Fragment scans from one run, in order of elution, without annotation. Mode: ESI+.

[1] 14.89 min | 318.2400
mz,intensity
134.1455,15
302.2611,999
303.2363,39

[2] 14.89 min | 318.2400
mz,intensity
162.0986,11
219.1244,11
234.1664,41
247.0791,16
281.2818,12
286.2264,20
300.3689,15
302.2560,999
303.1677,27
303.9261,12
318.2387,565

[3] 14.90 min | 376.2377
mz,intensity
149.1864,56
208.1256,57
222.2619,89
239.1833,55
240.1325,77
241.1699,53
242.1549,64
259.1841,52
261.2577,102
267.2694,69
268.2214,56
275.1826,84
279.2464,53
299.3031,58
311.1970,82
312.2099,54
313.1992,258
320.1033,164
321.0543,727
330.3263,214
331.2897,559
332.2785,51
340.1432,72
341.2862,94
344.2850,94
345.3051,115
358.3232,964
359.3123,999

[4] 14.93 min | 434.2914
mz,intensity
171.2045,85
188.1357,36
190.1925,37
211.0176,44
215.2530,60
216.0995,57
223.0402,95
224.0559,56
226.8409,34
243.7374,33
244.9681,137
247.0209,85
279.1849,103
280.1843,406
321.0873,248
322.1720,242
323.0009,184
336.2580,92
370.3188,36
372.2865,34
377.2461,238
378.0899,999
379.1410,82
388.2943,349
398.3948,78
399.3770,160
416.3979,648
417.3659,713

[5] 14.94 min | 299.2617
mz,intensity
111.1214,12
153.0857,11
158.1427,18
162.0894,11
170.1524,15
171.1391,12
172.1930,12
183.1052,12
186.2213,20
194.1494,11
199.0891,23
200.1928,14
225.1825,17
226.1475,12
239.1372,24
243.0831,15
246.2910,47
253.2316,37
263.2780,55
264.2836,224
267.1526,13
271.2156,11
281.1847,545
282.2054,999

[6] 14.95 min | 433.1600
mz,intensity
147.0988,22
159.1339,21
171.1713,16
187.1435,21
189.1791,11
193.0839,12
205.0377,12
215.1077,115
222.9921,95
225.0509,16
226.9823,26
244.9620,130
271.1777,22
279.0636,336
321.0127,447
322.9289,28
335.2072,106
369.2338,14
377.1104,999
378.1746,15
387.2542,107
388.3490,20
398.3584,40
415.2798,104
416.3390,150

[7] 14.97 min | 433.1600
mz,intensity
147.0464,19
159.0762,20
171.1092,11
187.0532,18
204.9717,11
213.2056,10
215.1004,95
223.0049,104
227.0449,24
244.9480,151
271.2520,24
279.0835,320
320.9978,370
322.9304,20
335.1460,85
361.2732,12
369.2397,19
377.1048,999
387.2178,126
388.2140,12
398.4094,45
401.3619,13
415.2528,100
416.3568,133

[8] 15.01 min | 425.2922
mz,intensity
173.0686,30
195.0527,90
291.3178,30
292.2415,43
313.2531,49
317.3423,30
325.2875,46
334.3616,29
335.3134,108
349.1177,34
351.3740,73
353.2902,126
361.4288,67
365.2387,73
367.3300,44
368.3506,52
369.1118,141
370.3625,30
372.2979,34
379.2791,327
380.3581,196
381.4008,69
389.3028,123
390.3624,86
393.3663,93
397.3444,84
407.2679,999
408.4250,986

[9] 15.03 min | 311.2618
mz,intensity
179.2299,11
203.1799,48
221.2006,136
239.2159,999
240.1025,11
247.2371,13
257.1932,123
265.2599,21
275.3196,24
293.2444,230
294.2872,15

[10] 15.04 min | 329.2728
mz,intensity
98.9853,999
113.0970,14
121.1018,14
174.9941,153
176.9909,52
185.1190,42
189.8988,12
195.0382,65
195.9599,15
203.1294,46
209.0967,26
229.1088,13
234.2686,14
239.1678,20
257.1775,41
268.2658,53
268.9512,18
311.1841,31
312.2344,98

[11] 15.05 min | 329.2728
mz,intensity
98.9068,14
175.0148,46
176.9452,29
191.0941,14
197.2103,11
211.2620,11
215.1310,12
227.2241,12
239.1141,19
241.2918,12
250.9717,267
252.1180,24
252.9703,514
254.0886,13
255.2139,19
257.1582,163
268.2376,27
269.2835,19
271.2591,12
273.2871,17
283.2437,36
284.2786,98
287.2494,26
293.2376,38
297.2236,28
301.2499,31
311.2374,999
312.1873,46

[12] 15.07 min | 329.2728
mz,intensity
175.0178,44
177.0005,42
185.1106,19
197.2530,14
199.2080,19
209.1217,29
229.1112,19
245.1376,18
250.9801,272
251.9255,12
252.9953,477
254.0722,19
255.1965,22
257.1396,209
259.2684,13
269.3268,33
271.2709,24
273.0725,20
283.0982,29
284.2917,82
285.1996,22
287.2875,17
293.2700,35
297.2226,31
301.2016,45
311.2366,999
312.2135,40
320.7950,21

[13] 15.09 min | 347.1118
mz,intensity
83.0674,118
99.0856,20
123.1291,27
135.1680,27
137.0960,23
149.0940,23
176.0927,20
181.0498,75
190.9850,515
196.9997,999
211.1974,171
235.1916,22
243.1742,27
247.0302,475
255.1355,20
269.1518,37
275.2876,20
287.1952,52
291.0695,760
299.1555,33
301.3100,64
305.1619,49
311.3683,398
315.2055,220
317.1193,45
319.3416,48
329.2210,483
330.2389,110

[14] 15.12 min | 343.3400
mz,intensity
95.0860,499
133.1291,454
170.8042,491
171.2133,401
174.8936,415
195.9858,419
199.1323,481
217.1442,999
285.7941,395
314.0905,412
314.3067,381
325.0417,668
325.2165,467

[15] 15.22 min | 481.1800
mz,intensity
113.0010,22
165.0329,86
175.0172,18
181.0280,36
195.0437,463
227.0480,12
231.0808,18
257.0605,10
283.1121,34
313.1230,108
331.1342,11
369.0537,107
369.1864,103
425.1167,999
435.2945,10
481.1797,362

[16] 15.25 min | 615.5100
mz,intensity
229.0012,57
232.1146,51
309.2567,80
318.2288,591
319.1488,510
320.2758,311
325.3672,378
326.3103,81
358.0685,85
359.1064,67
360.2790,61
428.8597,59
485.1881,54
489.0780,57
504.3065,56
506.2045,69
534.4219,73
556.2006,61
559.3177,117
560.3228,78
570.8662,60
579.3942,101
580.4355,91
583.3380,215
597.4937,522
598.5402,999
599.4724,175
606.6138,158

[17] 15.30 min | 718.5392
mz,intensity
159.1671,105
173.1249,194
175.1510,230
231.1139,626
233.1598,358
271.1848,379
289.2291,579
291.2609,263
329.1866,85
347.1974,999
349.1447,285
405.2546,609
407.2166,131
425.3672,75
445.3280,122
463.3834,225
465.3942,107
503.3308,105
521.3835,194
523.4357,140
561.4984,81
579.3800,152
581.3860,79
637.5219,374
654.6138,470
686.6366,114
700.6509,97
701.5736,110

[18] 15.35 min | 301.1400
mz,intensity
103.1158,26
135.1635,35
148.8565,25
179.0595,24
184.2204,32
199.1458,42
203.2035,35
213.2399,47
217.2167,27
219.2127,26
227.1733,187
229.1772,237
231.1683,53
239.2371,45
240.2148,245
241.0482,65
243.2123,45
245.0571,650
255.3220,150
257.8677,41
259.0047,66
265.2439,93
267.2683,50
269.3011,42
273.2862,85
278.8853,23
283.2549,999
284.2447,119

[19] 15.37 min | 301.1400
mz,intensity
159.1748,31
171.0638,35
173.0010,42
184.1497,34
195.0841,35
200.0519,30
203.2247,30
211.1179,54
213.1969,46
225.0817,25
227.2144,109
229.1586,181
231.1399,32
239.2802,29
240.1742,225
241.2050,38
245.1565,567
254.1233,47
255.2440,142
258.9472,46
265.1753,97
267.1938,66
269.2588,74
273.2679,139
280.3070,26
283.2274,999
284.1874,192
301.1395,208

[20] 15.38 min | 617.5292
mz,intensity
320.2551,363
371.3307,18
459.3911,39
470.6641,23
475.8589,20
481.3987,17
503.2545,35
512.3917,30
519.5492,37
525.2971,20
541.4453,28
549.3240,24
554.4234,24
556.4868,40
559.3868,164
560.1692,21
571.1219,44
572.1029,19
573.5714,22
580.8533,20
582.2543,29
585.3161,32
586.4017,22
592.1551,17
599.4170,366
600.4413,999
601.4729,61
608.5844,138

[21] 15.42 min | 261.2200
mz,intensity
95.1002,25
121.1019,23
123.1073,18
133.0684,21
135.1127,105
137.1384,20
145.1801,42
147.1626,52
149.1034,106
151.1696,31
153.1244,116
159.1330,50
161.1698,80
163.1379,217
165.1624,25
173.0931,74
175.2202,27
177.1379,114
179.1334,23
187.1632,64
189.1631,33
191.1359,25
201.2122,25
205.1247,27
215.1431,36
219.1933,28
233.2403,99
243.2140,999

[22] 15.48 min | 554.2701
mz,intensity
233.0622,100
275.2268,86
283.2977,120
291.7625,92
348.1248,314
368.8441,104
434.5104,126
453.2570,111
454.2683,101
468.7757,87
473.3672,96
482.3441,86
486.2952,117
491.3307,434
494.3526,102
496.3863,257
498.2199,140
509.4829,392
513.0217,102
518.5248,260
519.5533,216
522.3181,194
526.3108,92
534.4441,114
536.2604,695
537.3793,999
543.0081,418
545.7073,384

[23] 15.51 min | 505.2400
mz,intensity
135.1183,16
136.1213,12
149.0379,31
165.0329,42
166.0363,11
181.0277,16
217.1011,530
218.1045,413
219.1059,150
235.1114,14
297.1267,18
298.1321,24
299.1343,15
313.1228,25
315.1389,17
316.1426,22
317.1451,16
353.1911,40
354.1946,121
355.1972,106
369.1864,96
372.2066,25
373.2079,27
392.1172,13
447.1738,68
448.1776,382
449.1809,475
505.2446,999

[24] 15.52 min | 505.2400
mz,intensity
217.0611,82
218.0675,66
219.1548,14
353.1965,22
354.1949,71
355.1797,23
369.2758,16
447.3130,205
448.2181,999
449.1216,467
449.7470,20

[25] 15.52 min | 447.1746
mz,intensity
135.1184,44
149.0380,60
151.0534,13
165.0331,12
216.1484,10
217.1013,999
231.0808,11
235.1120,21
241.0655,50
272.2122,14
280.1210,20
297.1287,319
315.1393,85
336.1843,16
362.1042,21
391.1117,63
418.1674,86
447.1746,996

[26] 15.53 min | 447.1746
mz,intensity
149.0032,24
217.0451,999
235.0724,13
241.0762,57
242.1572,121
272.2505,24
280.1178,17
297.0749,491
298.0177,27
315.1561,87
335.1346,31
336.2270,96
353.2811,31
354.2271,66
361.0362,71
362.0883,93
363.1746,14
377.1131,20
383.2893,17
390.1776,17
391.1573,316
401.2993,16
411.3948,15
417.1201,200
418.1448,786
429.3510,55
430.2829,36
431.1320,54

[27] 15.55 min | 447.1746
mz,intensity
149.0015,22
216.2145,14
217.0467,917
217.8403,14
241.1271,64
242.1700,107
272.2488,13
280.0017,12
297.1125,479
298.0849,28
315.1400,89
335.1671,30
336.1388,117
353.1758,32
354.3011,52
361.0717,50
362.0990,115
363.2635,13
377.1747,18
383.2074,28
390.1397,17
391.1095,312
417.1469,270
418.1711,999
428.2005,14
429.3091,75
430.2737,33
431.1956,25

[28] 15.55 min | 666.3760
mz,intensity
213.1658,11
215.1455,30
223.0541,27
271.2085,68
279.1174,81
335.1806,106
433.1589,49
453.1279,67
509.1906,384
565.2542,162
621.3169,999

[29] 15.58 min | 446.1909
mz,intensity
117.0112,53
147.0219,59
147.1187,25
159.0819,51
165.0328,90
177.0926,23
193.0433,22
210.9944,25
213.1659,32
215.0879,10
215.1451,147
223.0545,60
225.0692,10
229.0048,48
241.0649,59
241.1968,12
243.1770,24
271.2083,181
279.1172,239
281.1323,13
297.1279,37
305.0368,169
335.1804,204
353.1913,17
361.1001,362
387.1531,13
417.1630,999
446.1959,13

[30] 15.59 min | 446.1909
mz,intensity
215.0631,10
217.0461,28
241.1456,117
271.1552,17
279.1591,15
297.0934,33
335.1643,130
353.1951,63
361.0978,132
382.1961,19
390.1128,29
417.1575,999
429.3297,18

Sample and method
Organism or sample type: Mus musculus
Instrument: LTQ Orbitrap Velos
Preparation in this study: Lipid extraction from about 2x10^5 dendritic cells; LC-MS in positive ion mode on an LTQ Orbitrap Velos.
Material: dendritic cells
Time: 4 h
Method: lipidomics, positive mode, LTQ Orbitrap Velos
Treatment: mock inoculum
Title: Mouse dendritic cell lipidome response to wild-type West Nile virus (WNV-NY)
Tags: omics, proteomics, West Nile virus
